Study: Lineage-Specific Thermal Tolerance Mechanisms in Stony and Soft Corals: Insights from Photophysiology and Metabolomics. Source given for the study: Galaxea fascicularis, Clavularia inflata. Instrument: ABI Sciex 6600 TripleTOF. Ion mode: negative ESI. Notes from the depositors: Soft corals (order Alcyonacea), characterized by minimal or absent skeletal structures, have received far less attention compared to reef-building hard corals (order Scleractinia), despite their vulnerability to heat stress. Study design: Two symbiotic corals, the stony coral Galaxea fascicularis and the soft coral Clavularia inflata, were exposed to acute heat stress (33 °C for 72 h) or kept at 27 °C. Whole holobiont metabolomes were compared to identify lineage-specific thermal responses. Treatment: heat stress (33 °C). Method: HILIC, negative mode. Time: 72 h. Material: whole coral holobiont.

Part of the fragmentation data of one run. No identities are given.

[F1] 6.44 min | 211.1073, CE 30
main peaks:
124.0183

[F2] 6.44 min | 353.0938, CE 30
main peaks:
165.0679 187.0521 189.0663 195.0751 196.0586 201.0389 201.0681 209.0901 211.0585 217.0508 243.0816 254.0255 263.0063
other peaks:
59.0158 143.0436 175.0884

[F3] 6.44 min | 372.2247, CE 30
main peaks:
73.0450 141.1008 144.1113 145.0972 158.1246 184.1091

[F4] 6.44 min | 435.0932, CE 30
main peaks:
96.0083 170.0605 253.0949 315.1326

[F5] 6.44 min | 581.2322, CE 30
main peaks:
581.2289
other peaks:
581.2662 581.2899

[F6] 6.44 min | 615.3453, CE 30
main peaks:
615.2988 615.3292 615.3503

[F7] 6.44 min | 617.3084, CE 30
main peaks:
617.3090
other peaks:
172.1084 299.1689 303.1527 471.2026 573.2839 615.3639

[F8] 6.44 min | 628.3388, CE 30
main peaks:
628.2947 628.3344 628.3645

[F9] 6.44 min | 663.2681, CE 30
main peaks:
287.1309 645.2814 646.2228 663.2748

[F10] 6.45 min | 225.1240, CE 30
main peaks:
59.0172

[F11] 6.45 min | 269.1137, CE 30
main peaks:
76.0013

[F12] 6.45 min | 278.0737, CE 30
main peaks:
61.9874 61.9916 104.0348

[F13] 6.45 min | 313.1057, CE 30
main peaks:
59.0125 89.0462 128.0337 145.0598 158.0417 167.0426

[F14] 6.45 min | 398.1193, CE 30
main peaks:
61.9886

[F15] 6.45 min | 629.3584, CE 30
main peaks:
629.3616
other peaks:
599.3427

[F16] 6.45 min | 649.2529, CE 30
main peaks:
631.2547 649.2543

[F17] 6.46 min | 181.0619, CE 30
main peaks:
59.0162

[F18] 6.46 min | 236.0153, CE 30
main peaks:
61.9905
other peaks:
154.0101

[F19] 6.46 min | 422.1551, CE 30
main peaks:
59.0141 127.0479 128.0368 275.1050 275.1201

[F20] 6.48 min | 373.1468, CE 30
main peaks:
59.0142 113.0369 114.0163 131.0476 144.0774 145.0999 146.0998 166.0901 192.0017 233.0489 240.1152 240.1763 258.1195 288.8828 319.0824 338.1703 346.0916 373.1482

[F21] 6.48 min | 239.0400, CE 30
main peaks:
59.0166 87.0091 154.0687 222.9496 223.7581 224.1487 225.2352 225.8875

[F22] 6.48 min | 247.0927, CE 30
main peaks:
74.0318

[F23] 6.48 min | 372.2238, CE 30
main peaks:
61.9895 101.0722 115.0917 145.0987 202.1214 229.1716 271.2170

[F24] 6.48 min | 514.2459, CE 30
main peaks:
265.1365

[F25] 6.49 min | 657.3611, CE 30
main peaks:
657.3558
other peaks:
132.0302 315.2089 584.3598 627.3425

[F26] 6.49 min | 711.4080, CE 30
main peaks:
681.3859 711.4145
other peaks:
141.0184 681.4098 681.4507 693.4046

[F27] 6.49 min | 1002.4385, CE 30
main peaks:
1002.4326 1002.4759 1002.5219

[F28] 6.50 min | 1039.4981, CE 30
main peaks:
1039.5024
other peaks:
995.4741 1036.1567

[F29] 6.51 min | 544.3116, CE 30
main peaks:
132.0342 187.0876 427.2254 466.1657 471.2210 500.2835 514.2739 514.3061
other peaks:
72.0059 229.1226 397.1979

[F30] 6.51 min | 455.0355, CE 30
main peaks:
128.0374 131.0462 139.0133 171.0756 173.0077 249.0497 281.0325 395.1255
other peaks:
61.9862 72.0101 111.0203 127.0884 197.0561 231.0469

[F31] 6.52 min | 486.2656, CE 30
main peaks:
61.9883 87.0573 128.0345 131.0846 141.0209 173.1013 227.0901 284.1299 451.2335 468.2587

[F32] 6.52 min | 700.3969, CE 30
main peaks:
656.3817 682.3135 700.3990
other peaks:
656.2953 691.3256

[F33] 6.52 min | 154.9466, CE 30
main peaks:
59.0146
other peaks:
76.9705 136.9358

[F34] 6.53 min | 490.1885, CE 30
main peaks:
416.1658 446.1604 446.1770

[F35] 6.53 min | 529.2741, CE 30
main peaks:
529.2718
other peaks:
173.1065 180.0960 180.1067 223.1111 355.1634 364.8671 397.2178 397.2387 415.2344 494.2510 495.2161 511.2652 511.2801 512.2484 527.6030

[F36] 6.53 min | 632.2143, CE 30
main peaks:
61.9861 61.9896 468.1661

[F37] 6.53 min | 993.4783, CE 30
main peaks:
993.4265 993.5007 993.5577
other peaks:
993.3709

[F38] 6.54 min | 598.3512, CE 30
main peaks:
554.3406 568.3276 598.3578
other peaks:
554.3142

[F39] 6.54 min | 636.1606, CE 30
main peaks:
61.9892 309.0247 592.2701 636.1678
other peaks:
141.0201

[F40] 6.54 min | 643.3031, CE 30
main peaks:
643.3022
other peaks:
241.1229 259.1266 625.2914

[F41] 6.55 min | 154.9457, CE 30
main peaks:
59.0142
other peaks:
76.9701

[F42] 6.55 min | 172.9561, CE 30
main peaks:
76.9699 136.9375 154.9491

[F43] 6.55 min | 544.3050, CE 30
main peaks:
497.2753 500.2896 514.3022 544.3088
other peaks:
145.0946 229.1299 443.9249 497.2533 509.2957 510.2636 526.3007 527.2814

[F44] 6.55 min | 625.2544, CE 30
main peaks:
581.2308 625.2572
other peaks:
142.0529 460.9455 524.1844 524.2237 544.3098

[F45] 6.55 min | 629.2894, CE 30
main peaks:
585.3364 629.2943
other peaks:
369.1393 585.2954 611.2792 611.3053

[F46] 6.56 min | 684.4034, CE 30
main peaks:
640.3751 684.4014
other peaks:
141.0168 145.0616 200.0501 343.1938 441.2178 560.3790 640.4087 661.8658 662.3754 662.9096 666.2776 666.3716

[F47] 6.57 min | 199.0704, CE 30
main peaks:
42.9992 59.0144 99.9267 100.9745 114.9712 116.9288 116.9502 138.9350 180.9888
other peaks:
42.0013 61.9901 67.0215 72.9606 73.0142 78.9619 90.9728 120.9806 121.0122

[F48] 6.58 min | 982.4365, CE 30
main peaks:
982.4512
other peaks:
131.0502

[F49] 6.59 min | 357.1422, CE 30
main peaks:
187.0676 226.0762

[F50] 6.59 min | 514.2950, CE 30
main peaks:
145.0978 514.2899
other peaks:
61.9900

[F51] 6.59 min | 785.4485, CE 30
main peaks:
785.4515
other peaks:
740.3070 755.4603

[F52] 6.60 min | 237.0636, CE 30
main peaks:
61.9875 116.9274 134.9624 138.9795 144.9077 158.8995 158.9613 218.8655
other peaks:
87.0089 174.9716 176.9700

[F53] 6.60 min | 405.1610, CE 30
main peaks:
59.0145 61.9887 96.0105 137.0301 145.0927 153.0672 179.0442 184.0702 200.0498 240.9163 267.1117 285.1230 299.0806 343.1154 387.1549

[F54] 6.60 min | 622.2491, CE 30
main peaks:
61.9896 456.2143 486.2278 559.2324 559.2565 622.2511

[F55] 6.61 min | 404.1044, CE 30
main peaks:
61.9886
other peaks:
127.0512

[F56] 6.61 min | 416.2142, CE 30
main peaks:
129.0656 145.0963 300.2088 328.2452 344.1924 372.2350 386.2036 408.0124 416.2086
other peaks:
127.0528 158.1309 186.0833 196.1136 216.1453 372.2150

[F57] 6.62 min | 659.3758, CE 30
main peaks:
585.3300 615.3179 615.3477 659.3716
other peaks:
571.3237 615.4001

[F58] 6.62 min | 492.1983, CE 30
main peaks:
61.9905 228.0594 255.0612 328.1257 372.1481
other peaks:
128.0306

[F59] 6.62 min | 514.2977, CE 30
main peaks:
514.2981
other peaks:
61.9874 96.0117 127.0425 201.1001 239.1508 257.1596 314.1956 470.2178 496.2981

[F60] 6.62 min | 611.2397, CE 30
main peaks:
611.2454
other peaks:
187.0733 265.1481 527.3354 567.2473 581.2201 581.2358 581.2551
